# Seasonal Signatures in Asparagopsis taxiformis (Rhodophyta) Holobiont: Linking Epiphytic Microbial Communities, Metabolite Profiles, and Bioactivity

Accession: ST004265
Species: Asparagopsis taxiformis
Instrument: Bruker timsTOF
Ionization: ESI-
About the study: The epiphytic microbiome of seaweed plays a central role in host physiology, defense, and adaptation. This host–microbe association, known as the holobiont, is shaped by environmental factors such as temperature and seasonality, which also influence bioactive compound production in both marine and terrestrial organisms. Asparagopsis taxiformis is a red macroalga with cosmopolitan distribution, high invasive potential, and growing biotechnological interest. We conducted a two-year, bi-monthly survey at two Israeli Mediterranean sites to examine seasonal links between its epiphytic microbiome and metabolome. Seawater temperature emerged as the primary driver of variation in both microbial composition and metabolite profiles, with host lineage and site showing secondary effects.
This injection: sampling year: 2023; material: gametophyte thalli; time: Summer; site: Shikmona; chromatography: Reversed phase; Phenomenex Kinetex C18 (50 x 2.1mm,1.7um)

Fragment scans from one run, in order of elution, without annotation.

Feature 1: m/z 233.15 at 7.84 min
30-100% | 233.16

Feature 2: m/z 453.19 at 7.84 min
30-100% | 126.91
0-5% | 325.28

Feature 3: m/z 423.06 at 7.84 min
30-100% | 345.01,346.01
5-30% | 347.01

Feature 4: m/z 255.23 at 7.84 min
30-100% | 255.23

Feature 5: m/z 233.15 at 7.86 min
30-100% | 233.16
0-5% | 149.34

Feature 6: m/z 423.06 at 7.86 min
30-100% | 345.01,346.01
5-30% | 258.01,365.16

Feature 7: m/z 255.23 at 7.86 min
30-100% | 255.23

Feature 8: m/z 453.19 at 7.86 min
30-100% | 126.91
0-5% | 281.29

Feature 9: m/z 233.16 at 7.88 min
30-100% | 233.15
0-5% | 144.36

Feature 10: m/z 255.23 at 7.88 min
30-100% | 255.23

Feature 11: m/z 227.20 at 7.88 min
30-100% | 188.94,206.95,226.83,227.20

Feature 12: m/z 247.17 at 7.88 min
30-100% | 247.17

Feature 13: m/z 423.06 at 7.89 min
30-100% | 345.01
5-30% | 126.90,346.01

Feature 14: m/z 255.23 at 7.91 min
30-100% | 255.23

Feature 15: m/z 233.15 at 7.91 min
30-100% | 233.15
0-5% | 164.88

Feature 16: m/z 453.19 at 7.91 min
30-100% | 126.90

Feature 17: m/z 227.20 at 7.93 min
30-100% | 227.20
5-30% | 188.94

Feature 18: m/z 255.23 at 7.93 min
30-100% | 255.23

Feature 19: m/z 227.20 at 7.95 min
30-100% | 227.20
0-5% | 188.94

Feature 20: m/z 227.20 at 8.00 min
30-100% | 227.20
0-5% | 122.97

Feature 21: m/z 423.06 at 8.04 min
30-100% | 345.01
5-30% | 346.01,421.27

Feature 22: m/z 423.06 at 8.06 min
30-100% | 345.01,346.01
5-30% | 126.91,345.25,369.28

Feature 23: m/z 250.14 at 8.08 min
30-100% | 250.15
5-30% | 126.90

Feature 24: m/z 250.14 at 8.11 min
30-100% | 250.15
5-30% | 206.95

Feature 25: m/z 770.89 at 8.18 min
30-100% | 126.90
5-30% | 288.78

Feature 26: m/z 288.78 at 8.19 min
30-100% | 126.91,227.20

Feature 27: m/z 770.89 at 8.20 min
30-100% | 126.90
5-30% | 288.78

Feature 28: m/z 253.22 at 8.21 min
30-100% | 253.22

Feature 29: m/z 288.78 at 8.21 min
30-100% | 126.90,227.20

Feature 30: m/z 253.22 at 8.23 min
30-100% | 253.22

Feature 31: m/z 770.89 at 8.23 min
30-100% | 126.90
5-30% | 288.78

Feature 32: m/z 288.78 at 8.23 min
30-100% | 227.20

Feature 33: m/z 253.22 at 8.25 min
30-100% | 253.22
5-30% | 206.16

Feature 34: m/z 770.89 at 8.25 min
30-100% | 126.90
5-30% | 288.78
0-5% | 290.78

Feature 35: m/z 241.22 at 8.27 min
30-100% | 241.22

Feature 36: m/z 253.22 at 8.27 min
30-100% | 253.22

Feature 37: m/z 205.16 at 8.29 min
30-100% | 205.16
0-5% | 189.13

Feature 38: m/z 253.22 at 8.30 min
30-100% | 253.22

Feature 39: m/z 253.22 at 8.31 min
30-100% | 253.22

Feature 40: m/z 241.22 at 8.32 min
30-100% | 241.22
5-30% | 112.98

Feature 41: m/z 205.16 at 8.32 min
30-100% | 205.16
0-5% | 189.13,205.26,205.41

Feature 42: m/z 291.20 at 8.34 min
30-100% | 221.16,291.20

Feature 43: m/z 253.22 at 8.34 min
30-100% | 253.22
5-30% | 235.21

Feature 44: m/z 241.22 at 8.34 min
30-100% | 241.22
5-30% | 222.07

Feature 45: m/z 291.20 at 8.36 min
30-100% | 291.20
5-30% | 126.90

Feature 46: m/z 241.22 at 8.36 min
30-100% | 241.22
5-30% | 222.07

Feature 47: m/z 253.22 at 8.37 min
30-100% | 253.22

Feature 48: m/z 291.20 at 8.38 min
30-100% | 291.20
5-30% | 221.15

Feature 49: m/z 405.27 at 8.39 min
30-100% | 389.26
5-30% | 405.27

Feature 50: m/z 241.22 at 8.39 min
30-100% | 241.22

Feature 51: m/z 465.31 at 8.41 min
30-100% | 389.25,407.26
5-30% | 345.18,465.32

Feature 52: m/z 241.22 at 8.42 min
30-100% | 241.22

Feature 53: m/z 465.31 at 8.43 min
30-100% | 389.25,407.27,465.31
5-30% | 126.90,390.26,395.38,405.28,408.26

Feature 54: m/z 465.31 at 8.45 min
30-100% | 389.25,407.27,465.31
5-30% | 126.91,405.29,408.26

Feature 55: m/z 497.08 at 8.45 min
30-100% | 126.90,419.03,420.03
5-30% | 421.03,437.04,447.25

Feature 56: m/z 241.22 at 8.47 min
30-100% | 241.22

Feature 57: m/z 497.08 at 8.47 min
30-100% | 419.03,420.03
5-30% | 126.91,285.04,418.80,421.03

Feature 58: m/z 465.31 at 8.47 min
30-100% | 389.25,407.26,465.31
5-30% | 126.91,412.18

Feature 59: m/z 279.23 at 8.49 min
30-100% | 279.24

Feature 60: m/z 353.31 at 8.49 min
30-100% | 353.31
5-30% | 335.30

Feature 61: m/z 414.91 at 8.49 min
30-100% | 126.90,414.91

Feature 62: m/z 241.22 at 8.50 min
30-100% | 241.22

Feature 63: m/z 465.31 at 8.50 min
30-100% | 389.25,407.27
5-30% | 465.32

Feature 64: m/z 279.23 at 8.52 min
30-100% | 279.23
0-5% | 278.98

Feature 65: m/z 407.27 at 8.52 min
30-100% | 389.25,390.26,407.26

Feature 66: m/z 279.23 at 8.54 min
30-100% | 279.23
5-30% | 265.84

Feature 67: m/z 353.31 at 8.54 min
30-100% | 353.31

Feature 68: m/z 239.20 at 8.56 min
30-100% | 203.06,209.19,221.07,239.20

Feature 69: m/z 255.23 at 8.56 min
30-100% | 254.22,255.23

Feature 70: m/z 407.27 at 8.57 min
30-100% | 389.25,407.27
5-30% | 352.49,390.23,390.25,391.25

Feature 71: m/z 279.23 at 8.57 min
30-100% | 279.23

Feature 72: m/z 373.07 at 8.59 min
30-100% | 126.90,373.07

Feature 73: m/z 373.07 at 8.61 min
30-100% | 126.90,373.07
5-30% | 245.15

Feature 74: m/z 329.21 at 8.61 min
30-100% | 329.21,329.29
5-30% | 311.28,313.26
0-5% | 119.05
